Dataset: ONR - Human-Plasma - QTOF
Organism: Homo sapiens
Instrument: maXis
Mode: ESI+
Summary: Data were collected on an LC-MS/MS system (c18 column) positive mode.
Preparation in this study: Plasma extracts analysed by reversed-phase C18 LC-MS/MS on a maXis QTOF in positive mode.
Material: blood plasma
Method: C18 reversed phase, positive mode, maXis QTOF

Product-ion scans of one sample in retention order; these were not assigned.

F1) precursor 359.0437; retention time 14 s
126.9740: 8
132.0036: 25
146.0197: 13
175.0455: 5
189.0615: 7
199.9900: 35
204.0238: 27
226.0061: 7
243.0314: 6
255.0328: 21
257.0482: 15
269.0483: 100
270.0518: 8
283.0276: 6
287.0586: 8
301.0384: 35
315.0546: 8
359.0433: 64

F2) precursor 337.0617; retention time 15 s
132.0028: 49
138.0531: 12
146.0187: 33
160.0342: 11
175.0448: 22
178.0084: 27
189.0618: 7
203.0768: 35
204.0245: 68
217.0552: 10
221.0511: 9
233.0504: 21
235.0680: 7
247.0643: 7
261.0460: 15
279.0566: 66
280.0590: 6
337.0616: 100

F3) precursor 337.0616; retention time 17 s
132.0029: 53
138.0524: 11
146.0187: 33
160.0341: 12
164.0294: 7
175.0444: 24
178.0088: 26
189.0607: 7
203.0764: 35
204.0246: 76
217.0553: 12
221.0529: 9
233.0509: 17
235.0645: 6
247.0646: 7
261.0451: 14
279.0570: 67
337.0617: 100

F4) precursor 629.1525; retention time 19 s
160.0617: 5
293.0970: 5
315.0823: 11
331.0443: 4
337.0617: 100
338.0634: 12
375.0132: 5

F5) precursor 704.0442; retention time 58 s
90.9772: 8
602.0215: 6
644.0132: 100
645.0192: 19

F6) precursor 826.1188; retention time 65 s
188.0702: 29
205.0961: 15
249.0605: 7
622.0297: 100
623.0296: 8

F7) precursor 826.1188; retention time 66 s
188.0704: 34
189.0716: 4
205.0975: 8
622.0300: 100
623.0310: 12

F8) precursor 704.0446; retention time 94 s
644.0102: 100
645.0166: 15
646.0132: 5

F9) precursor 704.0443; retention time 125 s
602.0243: 9
643.8943: 5
644.0110: 100
645.0195: 16

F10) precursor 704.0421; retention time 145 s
602.0285: 5
644.0131: 100
645.0151: 14

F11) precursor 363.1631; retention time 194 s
305.1548: 42
306.1672: 7
335.0436: 6
363.1632: 100

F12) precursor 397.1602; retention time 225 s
361.1826: 6
362.1855: 1
397.1599: 100

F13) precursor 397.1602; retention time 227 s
361.1866: 7
397.1607: 100

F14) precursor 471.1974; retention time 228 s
156.0767: 1
183.1004: 2
259.1197: 1
271.1478: 1
285.1265: 1
353.0879: 1
435.2218: 9
436.2237: 2
471.1965: 100

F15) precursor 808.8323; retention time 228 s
175.1202: 24
187.0705: 19
256.0925: 42
313.1128: 22
354.0683: 17
414.1616: 19
442.1575: 30
445.2516: 63
446.2536: 16
540.1362: 16
574.2961: 50
645.3310: 100
646.3298: 30
758.4165: 32
759.8420: 43
760.3444: 36
761.2751: 21
808.8323: 46

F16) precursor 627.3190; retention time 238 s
569.3196: 5
623.0267: 4
624.0365: 23
625.0447: 5
627.3191: 100

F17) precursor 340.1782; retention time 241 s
340.1793: 100

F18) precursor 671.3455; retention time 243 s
622.0331: 4
623.0314: 5
671.3448: 100

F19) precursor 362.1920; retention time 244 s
362.1902: 100

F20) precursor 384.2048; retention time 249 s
89.0601: 7
140.0668: 8
251.0762: 7
384.2042: 100

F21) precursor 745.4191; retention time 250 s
664.0489: 3
745.4182: 100

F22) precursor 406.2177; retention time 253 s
133.0845: 9
246.1824: 11
403.7117: 5
406.2174: 100

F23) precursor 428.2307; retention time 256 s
89.0599: 4
133.0869: 4
177.1113: 2
189.0479: 2
425.2198: 5
425.7183: 3
426.2403: 4
428.2298: 100

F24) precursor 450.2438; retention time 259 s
89.0596: 1
213.1161: 1
218.0994: 2
233.0770: 1
277.0941: 1
288.1985: 3
304.1917: 2
447.2384: 6
447.7389: 4
450.2434: 100

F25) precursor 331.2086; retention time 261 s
111.0787: 2
146.0586: 2
227.0833: 3
227.1158: 3
240.0897: 4
241.0973: 3
255.1122: 12
256.1157: 7
329.1958: 9
331.2088: 100

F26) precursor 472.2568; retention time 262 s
133.0855: 2
290.2121: 2
452.2663: 2
469.7488: 3
472.2561: 100

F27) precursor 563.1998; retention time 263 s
492.2504: 2
527.2264: 10
528.2297: 2
563.1988: 100

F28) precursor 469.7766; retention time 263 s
133.0848: 100
452.2664: 54

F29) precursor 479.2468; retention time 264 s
89.0582: 8
133.0845: 10
332.2204: 9
432.2424: 6
450.2401: 7
479.2459: 100

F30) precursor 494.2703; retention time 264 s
89.0598: 1
133.0876: 1
142.9433: 1
177.1128: 1
320.1356: 1
332.2220: 2
375.2025: 1
491.1631: 7
491.2636: 2
491.7635: 3
492.1704: 1
492.2938: 4
494.2695: 100
